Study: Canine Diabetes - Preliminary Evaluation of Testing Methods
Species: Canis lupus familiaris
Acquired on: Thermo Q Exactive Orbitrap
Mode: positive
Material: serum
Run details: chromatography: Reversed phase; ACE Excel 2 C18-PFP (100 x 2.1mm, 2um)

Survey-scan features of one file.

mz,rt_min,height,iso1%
85.5096,1.19,2.4e5,-
104.0220,1.19,2.2e5,-
149.9401,1.19,1.8e5,-
92.0257,1.19,1.8e5,-
144.9919,1.19,1.7e5,-
216.0175,1.19,5.9e5,-
117.0250,1.19,2.1e5,-
194.0400,1.19,2.0e5,-
106.5247,1.19,1.7e5,-
188.0226,1.19,1.1e6,-
149.0813,1.19,1.1e6,-
152.0016,1.19,7.0e5,8
251.0335,1.19,1.8e5,-
94.5151,1.20,1.0e6,-
181.0082,1.20,1.8e5,-
171.0241,1.20,1.7e5,-
98.5120,1.20,1.1e6,-
315.0181,1.20,7.5e5,19
113.9637,1.20,7.3e5,-
115.5301,1.20,6.2e5,-
126.5363,1.20,3.3e5,-
185.9840,1.20,1.7e5,-
170.0121,1.20,1.2e6,9
233.9815,1.20,1.0e6,8
90.0550,1.20,4.8e5,-
165.0068,1.20,4.4e5,-
242.9972,1.20,3.6e5,-
99.5122,1.20,3.4e5,-
236.0945,1.20,3.1e5,-
124.0337,1.20,2.8e5,-
178.1182,1.20,2.3e5,-
275.0080,1.20,2.0e5,-
143.0814,1.21,4.2e5,-
256.0921,1.21,2.9e5,-
111.0202,1.21,1.8e5,-
244.1107,1.21,1.8e5,-
100.5100,1.21,1.6e5,-
112.5257,1.21,4.1e5,-
262.1277,1.21,3.9e5,13
212.1024,1.21,3.0e5,-
211.0385,1.21,1.6e5,-
176.0294,1.21,8.4e5,-
132.1018,1.21,4.9e5,-
219.0970,1.21,4.5e5,-
156.1017,1.21,2.3e5,-
172.9564,1.22,2.3e5,-
199.1689,1.22,1.8e5,-
174.0339,1.22,1.7e5,-
139.1116,1.23,2.4e5,-
170.9764,1.23,2.3e5,-
230.9820,1.23,1.7e5,-
102.0913,1.23,7.5e5,6
173.0918,1.23,3.9e5,-
246.1442,1.23,3.0e5,-
124.0393,1.23,4.1e5,-
288.1295,1.24,2.7e5,-
144.1018,1.24,1.2e6,8
88.0393,1.24,2.8e5,-
159.0762,1.25,2.9e5,-
186.0982,1.25,4.1e5,-
167.0370,1.25,2.3e5,-
155.0812,1.26,3.2e5,-
211.0684,1.26,6.4e5,9
134.5337,1.26,2.8e5,-
130.0498,1.27,4.2e5,-
172.0601,1.27,3.2e5,-
132.0310,1.27,1.8e5,-
143.5390,1.27,2.3e5,-
102.0338,1.28,1.3e6,-
167.0125,1.28,7.8e5,-
148.0425,1.28,5.2e5,-
160.0965,1.28,2.0e5,-
259.0918,1.28,5.0e5,11
219.1334,1.28,4.3e5,9
92.5223,1.28,2.2e5,-
145.0350,1.28,2.0e5,-
86.0600,1.28,3.8e5,-
200.9953,1.28,1.8e5,-
115.0501,1.29,8.7e5,-
194.0478,1.29,3.3e5,-
91.0274,1.30,5.9e5,-
180.9894,1.30,1.8e5,-
150.0140,1.30,4.2e5,-
82.5371,1.30,1.7e5,-
120.0236,1.31,4.0e5,-
111.0552,1.31,3.2e5,-
162.9973,1.31,2.5e5,-
148.0183,1.31,2.0e5,17
149.0813,1.31,3.7e5,-
148.0601,1.31,2.0e5,-
151.0344,1.31,1.6e5,-
120.0605,1.32,6.6e5,-
247.0918,1.34,6.6e5,9
172.5416,1.34,3.0e5,-
186.9560,1.34,2.0e5,-
113.0345,1.35,7.0e5,-
158.0026,1.35,4.6e5,-
146.0446,1.35,3.4e5,-
122.0191,1.36,4.6e5,-
158.9610,1.37,7.7e5,-
186.9806,1.37,2.6e5,-
139.9820,1.38,8.8e5,-
170.0244,1.38,1.7e5,-
172.0405,1.38,3.9e5,-
234.0101,1.38,1.8e5,-
132.0035,1.39,1.8e5,-
267.0581,1.40,1.2e6,11
229.1177,1.40,4.2e5,10
209.0553,1.40,3.7e5,12
162.5283,1.40,2.2e5,-
155.0447,1.40,1.7e5,-
208.0940,1.40,4.3e5,8
183.0418,1.40,2.4e5,15
170.5146,1.40,2.1e5,-
136.0616,1.41,1.3e6,5
88.0757,1.42,4.3e5,-
128.0705,1.42,7.8e5,8
174.0384,1.43,2.1e5,-
156.0628,1.45,4.8e5,6
124.0968,1.45,4.1e5,-
107.0702,1.45,4.2e5,-
178.0859,1.49,2.0e5,-
131.0338,1.50,2.7e5,-
137.0266,1.50,2.1e5,-
159.0761,1.50,2.1e5,-
162.0071,1.51,3.3e5,-
569.1805,1.52,5.0e5,-
112.0869,1.52,2.9e5,-
320.1078,1.52,1.7e5,-
124.0505,1.52,8.7e5,-
186.0469,1.52,1.9e5,-
108.5363,1.53,2.3e5,-
358.0549,1.53,4.1e5,-
111.0391,1.53,2.6e5,-
293.0761,1.53,2.6e5,26
296.0843,1.53,1.1e6,12
413.1630,1.53,2.3e5,23
143.0580,1.53,1.7e5,-
517.1882,1.54,5.2e5,27
100.0327,1.54,3.7e5,-
124.0630,1.55,2.2e5,-
169.0604,1.56,2.5e5,-
138.0549,1.56,1.8e5,-
266.0739,1.56,1.7e5,-
135.9452,1.56,2.3e5,-
157.9736,1.56,2.2e5,-
176.9715,1.56,2.0e5,-
149.0813,1.56,1.1e6,-
116.5282,1.57,2.3e5,-
157.0467,1.57,1.6e5,-
158.1173,1.58,1.3e6,9
167.0924,1.59,5.5e5,8
128.0191,1.59,4.4e5,-
135.0257,1.60,2.3e5,-
131.0337,1.62,8.2e5,5
111.0916,1.62,5.8e5,8
123.5178,1.62,2.8e5,-
126.0205,1.63,1.9e5,-
269.1237,1.63,1.9e5,-
97.0284,1.64,5.1e5,6
160.0965,1.64,5.0e5,8
115.0390,1.64,4.0e5,-
90.9766,1.64,1.7e5,-
155.0812,1.66,5.3e5,7
83.0216,1.67,2.0e5,-
143.1177,1.68,7.8e5,8
146.1173,1.68,2.9e5,-
103.0501,1.68,2.6e5,-
125.0318,1.68,1.6e5,-
150.0581,1.69,1.0e6,5
172.0399,1.69,5.0e5,7
195.1156,1.69,1.9e5,-
162.0757,1.71,9.1e5,6
120.0654,1.71,1.8e5,-
130.0337,1.71,1.7e5,-
114.0662,1.75,3.2e5,-
143.5390,1.76,8.2e5,-
258.1079,1.76,1.6e5,-
100.0231,1.77,4.4e5,-
208.0633,1.77,3.7e5,-
123.0259,1.77,5.4e5,-
111.5311,1.77,5.0e5,-
109.0285,1.77,4.6e5,-
232.0123,1.77,4.2e5,-
178.5415,1.77,4.1e5,-
271.0000,1.77,3.6e5,-
125.5285,1.77,3.0e5,-
114.0207,1.77,2.7e5,-
135.0356,1.77,2.3e5,-
189.0866,1.77,1.9e5,-
169.5363,1.77,1.7e5,-
259.0918,1.77,7.6e5,12
229.9741,1.77,5.6e5,8
120.5363,1.77,4.0e5,-
84.0443,1.78,5.5e5,-
214.0018,1.78,3.3e5,-
190.0819,1.78,3.0e5,-
154.0472,1.78,7.3e5,-
226.0792,1.78,5.5e5,8
146.0416,1.78,4.8e5,-
89.0597,1.80,2.4e5,-
134.9867,1.80,1.8e5,-
200.0913,1.82,4.9e5,9
129.0548,1.82,3.5e5,-
130.0862,1.83,2.3e5,-
150.0542,1.85,2.6e5,-
168.0652,1.85,1.2e6,8
114.0549,1.86,1.0e6,7
210.0604,1.87,4.8e5,6
147.0285,1.87,2.4e5,-
215.0157,1.87,2.3e5,-
129.0181,1.87,3.7e5,-
145.5126,1.87,3.6e5,-
147.0760,1.88,1.7e5,-
121.0719,1.88,1.8e5,-
195.9583,1.89,1.7e5,-
148.9758,1.89,7.3e5,-
120.9807,1.89,7.1e5,-
126.9981,1.89,2.9e5,-
161.9689,1.89,1.8e5,-
172.9426,1.89,1.6e5,-
84.9596,1.90,9.2e5,-
125.0025,1.90,1.8e5,-
118.9425,1.90,9.6e5,-
136.9531,1.90,8.2e5,-
116.9661,1.90,4.7e5,-
99.0033,1.90,2.3e5,-
164.9478,1.92,1.8e5,-
130.9652,1.92,5.3e5,-
175.1074,1.92,1.7e5,-
105.0033,1.92,1.8e5,-
109.0760,1.95,2.1e5,-
128.0705,1.96,8.1e5,7
138.0428,1.96,3.8e5,-
273.0837,1.96,2.4e5,-
175.0015,1.97,2.7e5,-
198.9876,1.97,1.7e5,-
152.0704,1.97,5.0e5,-
188.0294,1.98,2.4e5,-
121.5301,1.98,2.0e5,-
200.0226,1.98,1.7e5,-
110.0221,1.98,3.0e5,-
140.0229,1.98,2.8e5,-
186.9909,1.98,1.1e6,6
115.0066,1.98,9.7e5,-
147.0026,1.98,7.4e5,5
122.0122,1.98,6.6e5,-
158.9963,1.98,6.6e5,-
243.0170,1.98,4.8e5,8
142.5255,1.98,4.4e5,-
173.0281,1.98,3.9e5,15
131.5193,1.98,3.8e5,-
182.9767,1.98,3.0e5,-
229.0282,1.98,2.9e5,12
174.9685,1.98,2.9e5,-
165.0135,1.98,2.8e5,-
118.5257,1.98,2.3e5,-
140.9859,1.98,2.0e5,-
112.0231,1.99,1.0e6,-
239.0107,1.99,2.4e5,-
195.9888,1.99,1.6e5,-
205.0015,1.99,3.8e5,-
177.0067,1.99,3.3e5,-
182.0121,1.99,3.1e5,-
114.0662,1.99,2.5e5,-
191.0127,1.99,2.4e5,-
91.5097,1.99,2.1e5,-
116.1069,1.99,1.7e5,-
113.0708,2.02,5.5e5,-
176.1390,2.02,1.6e5,-
135.0526,2.02,2.4e5,-
123.0201,2.03,1.8e5,-
153.0632,2.04,9.0e5,6
132.0254,2.04,5.8e5,-
175.0437,2.05,2.1e5,-
192.0685,2.05,1.6e5,-
97.9913,2.06,2.3e5,-
145.0428,2.07,2.7e5,-
177.0864,2.07,1.8e5,-
167.5480,2.07,2.5e5,-
202.9836,2.07,2.2e5,-
200.0000,2.07,1.7e5,-
142.9384,2.07,1.6e5,-
253.0656,2.08,1.2e6,9
99.0202,2.08,7.2e5,-
345.0140,2.08,4.0e5,12
203.0223,2.08,3.0e5,-
277.0762,2.08,2.2e5,-
233.0594,2.08,1.2e6,11
265.0586,2.08,9.4e5,9
262.0126,2.08,6.2e5,-
357.0648,2.08,6.2e5,21
337.1060,2.08,4.8e5,14
366.0596,2.08,3.5e5,-
115.0223,2.08,3.2e5,-
153.5463,2.08,2.0e5,-
124.0505,2.08,1.2e6,5
135.5359,2.08,5.9e5,-
367.0673,2.08,5.2e5,16
124.5296,2.08,4.5e5,-
537.1906,2.08,3.3e5,24
271.0283,2.08,3.3e5,-
269.0304,2.08,2.2e5,-
335.1176,2.08,2.0e5,32
228.0747,2.08,2.0e5,-
280.0896,2.09,1.0e6,13
143.0012,2.09,5.9e5,-
161.0118,2.09,5.5e5,-
218.9947,2.09,5.2e5,-
178.0478,2.09,4.0e5,13
309.0257,2.09,3.5e5,-
143.0580,2.09,2.7e5,-
229.0380,2.09,2.7e5,-
92.5175,2.09,1.9e5,-
261.0254,2.09,1.8e5,-
124.9907,2.09,1.6e5,-
101.5229,2.09,9.3e5,-
135.0295,2.09,4.3e5,-
90.0149,2.09,4.0e5,-
275.0470,2.09,3.2e5,-
122.0810,2.09,2.7e5,-
246.0053,2.09,2.6e5,-
81.0093,2.09,3.1e5,-
128.0396,2.10,3.3e5,-
207.0171,2.10,8.0e5,-
184.0277,2.11,3.7e5,-
166.0172,2.11,2.6e5,-
230.0328,2.11,1.6e5,-
167.0291,2.11,3.1e5,-
122.5379,2.11,1.8e5,-
184.9921,2.12,3.6e5,-
193.0284,2.12,2.9e5,-
173.0291,2.12,2.1e5,-
485.1982,2.12,8.4e5,22
195.0241,2.12,2.2e5,-
139.0177,2.12,1.6e5,-
113.5326,2.12,2.0e5,-
507.1801,2.12,1.6e5,30
455.1877,2.14,7.4e5,22
120.0237,2.15,2.7e5,-
116.0706,2.15,1.1e6,10
477.1691,2.15,3.4e5,29
142.0857,2.16,9.2e5,8
110.0088,2.16,1.8e5,-
176.9713,2.17,1.6e5,-
190.1176,2.17,4.2e5,-
70.0126,2.18,1.0e6,-
216.0536,2.18,6.0e5,-
176.0656,2.18,3.7e5,-
347.1476,2.18,2.3e5,-
263.1592,2.18,2.1e5,-
263.1956,2.18,5.2e5,-
169.0334,2.18,3.8e5,-
87.0934,2.18,1.8e5,-
232.0261,2.19,2.2e5,-
75.0312,2.19,1.9e5,-
154.0468,2.19,8.5e5,-
116.0526,2.19,2.3e5,-
126.9896,2.19,1.8e5,-
81.5206,2.20,8.1e5,-
79.5195,2.20,1.9e5,-
91.0274,2.20,5.1e5,-
143.9581,2.20,1.6e5,-
90.0549,2.20,4.5e5,-
127.0385,2.20,3.8e5,-
139.9631,2.20,3.8e5,-
92.5222,2.21,1.9e5,-
132.2599,2.22,4.9e5,-
146.0809,2.22,3.0e5,-
242.0813,2.22,2.7e5,-
221.0915,2.23,2.5e5,-
100.0392,2.23,2.5e5,-
108.5125,2.24,4.6e5,-
120.0205,2.24,4.4e5,-
174.9911,2.24,2.0e5,-
117.5178,2.25,5.3e5,-
129.0259,2.25,3.2e5,-
202.9848,2.25,1.8e5,-
119.0338,2.26,2.8e5,-
131.0177,2.26,1.9e5,-
140.0229,2.27,9.7e5,-
261.0276,2.27,2.7e5,-
487.1778,2.27,2.6e5,21
84.0808,2.27,2.5e5,-
151.5308,2.27,2.0e5,-
183.0411,2.27,3.6e5,15
266.0740,2.28,6.5e5,9
113.0708,2.28,4.5e5,-
193.0284,2.28,2.6e5,-
92.5175,2.28,2.4e5,-
97.9913,2.28,1.7e5,-
153.0631,2.29,4.8e5,-
246.0053,2.29,2.8e5,-
248.0425,2.29,2.0e5,-
235.0119,2.29,1.9e5,-
178.0479,2.29,1.7e5,-
247.0482,2.29,8.0e5,-
145.0428,2.29,7.6e5,-
161.0118,2.29,3.1e5,-
200.0001,2.29,3.0e5,-
